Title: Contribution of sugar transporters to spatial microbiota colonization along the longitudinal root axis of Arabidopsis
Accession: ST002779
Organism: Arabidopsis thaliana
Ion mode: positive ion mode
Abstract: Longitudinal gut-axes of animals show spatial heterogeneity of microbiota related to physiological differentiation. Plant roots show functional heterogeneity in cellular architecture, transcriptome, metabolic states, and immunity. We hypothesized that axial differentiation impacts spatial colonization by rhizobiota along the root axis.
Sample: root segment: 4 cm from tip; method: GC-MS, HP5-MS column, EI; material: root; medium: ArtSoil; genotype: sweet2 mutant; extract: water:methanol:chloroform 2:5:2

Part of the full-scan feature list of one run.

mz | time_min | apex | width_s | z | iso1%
163.0 | 5.14 | 2.5e4 | 1 | 1 | 19
191.1 | 5.15 | 1.1e4 | 2 | - | -
176.1 | 5.15 | 7.3e4 | 1 | 1 | 18
146.1 | 5.15 | 4.9e4 | 1 | - | -
171.1 | 5.17 | 3.2e5 | 1 | 1 | 18
186.1 | 5.17 | 2.1e4 | 1 | 1 | 20
155.0 | 5.17 | 1.4e4 | 2 | - | -
151.0 | 5.17 | 2.0e5 | 1 | 1 | 16
258.0 | 5.17 | 4.6e4 | 1 | 1 | 19
204.1 | 5.17 | 4.2e4 | 1 | 1 | 20
131.0 | 5.17 | 4.0e4 | 2 | - | -
110.0 | 5.17 | 3.7e4 | 2 | 1 | 10
66.0 | 5.17 | 2.7e4 | 2 | - | -
192.1 | 5.17 | 1.5e4 | 1 | 1 | 22
162.0 | 5.17 | 1.2e4 | 1 | - | -
133.0 | 5.17 | 1.2e4 | 2 | - | -
166.0 | 5.17 | 1.2e4 | 1 | 1 | 18
138.0 | 5.17 | 1.2e4 | 1 | - | -
94.6 | 5.17 | 1.1e4 | 1 | - | -
137.0 | 5.17 | 1.1e4 | 1 | - | -
117.0 | 5.28 | 1.3e4 | 2 | - | -
133.0 | 5.28 | 1.1e4 | 2 | - | -
191.0 | 5.29 | 1.2e4 | 1 | 1 | 18
85.1 | 5.30 | 1.9e4 | 2 | - | -
159.0 | 5.34 | 1.7e4 | 1 | 1 | 12
184.0 | 5.36 | 2.4e5 | 1 | 1 | 11
134.0 | 5.36 | 2.0e5 | 2 | 1 | 10
214.0 | 5.36 | 1.2e5 | 1 | 1 | 12
103.0 | 5.36 | 3.9e4 | 1 | - | -
143.0 | 5.36 | 3.1e4 | 1 | 1 | 11
140.0 | 5.36 | 2.0e4 | 1 | 1 | 10
120.0 | 5.36 | 1.7e4 | 1 | 1 | 13
229.1 | 5.36 | 4.5e4 | 1 | 1 | 14
199.0 | 5.38 | 3.3e4 | 1 | - | -
88.1 | 5.38 | 3.0e4 | 1 | - | -
80.0 | 5.38 | 2.5e4 | 1 | - | -
73.1 | 5.39 | 3.9e5 | 2 | 1 | 10
200.1 | 5.39 | 3.5e5 | 1 | 1 | 12
108.0 | 5.39 | 4.4e4 | 1 | 1 | 12
89.0 | 5.39 | 4.3e4 | 1 | - | -
81.0 | 5.39 | 1.7e4 | 1 | - | -
157.0 | 5.39 | 1.5e4 | 1 | 1 | 7
119.1 | 5.39 | 1.5e4 | 1 | - | -
104.0 | 5.39 | 1.2e4 | 2 | - | -
177.1 | 5.39 | 1.1e4 | 1 | 1 | 15
191.1 | 5.40 | 5.3e4 | 1 | 1 | 17
103.0 | 5.40 | 3.4e4 | 2 | - | -
66.0 | 5.40 | 2.3e4 | 2 | - | -
133.0 | 5.40 | 1.6e4 | 3 | - | -
281.0 | 5.42 | 1.3e5 | 1 | 1 | 28
265.0 | 5.42 | 1.7e4 | 1 | 1 | 27
207.0 | 5.42 | 1.5e4 | 2 | 1 | 20
221.1 | 5.42 | 1.3e5 | 1 | 1 | 24
263.1 | 5.42 | 3.4e4 | 1 | 1 | 26
205.0 | 5.42 | 1.4e4 | 1 | 1 | 22
132.0 | 5.49 | 1.4e4 | 1 | - | -
99.1 | 5.52 | 1.3e4 | 2 | - | -
98.1 | 5.52 | 1.1e4 | 1 | - | -
71.1 | 5.52 | 5.3e4 | 1 | - | -
85.1 | 5.52 | 4.3e4 | 1 | - | -
70.1 | 5.52 | 2.2e4 | 2 | - | -
84.1 | 5.52 | 1.7e4 | 2 | - | -
142.2 | 5.52 | 1.4e4 | 1 | - | -
117.0 | 5.55 | 1.5e4 | 1 | - | -
113.0 | 5.60 | 4.2e4 | 1 | 1 | 11
281.0 | 5.65 | 2.9e4 | 1 | 1 | 31
85.1 | 5.68 | 2.9e4 | 2 | - | -
84.1 | 5.68 | 1.3e4 | 2 | - | -
85.1 | 5.73 | 1.6e4 | 2 | - | -
71.1 | 5.76 | 6.7e4 | 1 | - | -
70.1 | 5.76 | 2.3e4 | 1 | - | -
113.1 | 5.76 | 1.8e4 | 1 | 1 | 14
112.1 | 5.76 | 1.2e4 | 1 | - | -
102.1 | 5.82 | 1.5e4 | 4 | - | -
131.1 | 5.88 | 6.2e4 | 2 | 1 | 14
152.0 | 5.95 | 2.0e5 | 1 | 1 | 13
167.1 | 5.95 | 2.4e4 | 1 | 1 | 18
166.1 | 5.95 | 2.9e4 | 1 | - | -
207.0 | 5.98 | 2.1e5 | 1 | 1 | 22
295.1 | 5.98 | 6.5e4 | 1 | 1 | 32
191.0 | 5.98 | 1.2e4 | 2 | 1 | 18
151.0 | 6.14 | 1.1e4 | 1 | 1 | 20
71.1 | 6.15 | 9.9e4 | 2 | - | -
85.1 | 6.15 | 8.0e4 | 1 | 1 | 8
84.1 | 6.15 | 2.5e4 | 2 | - | -
70.1 | 6.15 | 2.5e4 | 2 | - | -
113.1 | 6.15 | 2.0e4 | 1 | 1 | 10
99.1 | 6.15 | 1.1e4 | 2 | - | -
207.0 | 6.17 | 5.2e5 | 1 | 1 | 21
73.1 | 6.17 | 2.0e5 | 2 | 1 | 9
295.1 | 6.17 | 1.5e5 | 1 | 1 | 32
191.0 | 6.17 | 2.8e4 | 1 | 1 | 20
279.1 | 6.17 | 1.9e4 | 1 | 1 | 30
199.0 | 6.19 | 6.3e4 | 1 | 1 | 13
184.0 | 6.19 | 5.2e4 | 2 | 1 | 11
110.0 | 6.19 | 2.1e4 | 2 | - | -
71.1 | 6.21 | 3.6e4 | 2 | - | -
85.1 | 6.21 | 2.7e4 | 1 | - | -
117.1 | 6.23 | 1.8e5 | 1 | 1 | 12
191.1 | 6.23 | 5.5e4 | 1 | 1 | 22
